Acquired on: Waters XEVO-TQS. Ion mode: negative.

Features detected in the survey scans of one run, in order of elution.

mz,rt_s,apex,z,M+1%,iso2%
189.650,334,3.1e6,-,-,-
834.758,334,3.0e6,-,-,-
204.186,334,3.0e6,-,-,-
281.346,334,3.0e6,-,-,-
221.732,334,2.9e6,-,-,-
764.146,334,2.8e6,-,-,-
221.668,334,2.7e6,-,-,-
834.502,334,2.4e6,-,-,-
62.083,336,7.5e6,-,-,-
225.702,336,4.5e6,-,-,-
205.467,336,4.2e6,-,-,-
224.101,336,3.1e6,-,-,-
225.894,336,2.8e6,-,-,-
292.808,336,2.7e6,-,-,-
123.947,336,2.6e6,-,-,-
226.086,336,2.3e6,-,-,-
281.026,336,2.3e6,-,-,-
168.390,336,2.2e6,-,-,-
338.973,336,1.8e6,-,-,-
125.805,336,1.7e6,-,-,-
315.602,336,1.4e6,-,-,-
203.866,339,4.7e6,-,-,-
203.610,339,4.5e6,-,-,-
205.339,339,4.4e6,-,-,-
205.531,339,3.7e6,-,-,-
276.864,339,3.6e6,-,-,-
281.154,339,3.3e6,-,-,-
834.566,339,2.7e6,-,-,-
292.872,339,2.4e6,-,-,-
206.235,339,2.2e6,-,-,-
315.794,339,2.1e6,-,-,-
208.028,339,2.0e6,-,-,-
207.772,339,1.9e6,-,-,-
61.827,341,7.8e6,-,-,-
212.831,341,4.7e6,-,-,-
280.706,341,3.3e6,-,-,-
325.463,341,1.8e6,-,-,-
215.008,341,1.6e6,-,-,-
225.638,343,3.7e6,-,-,-
834.118,343,2.6e6,-,-,-
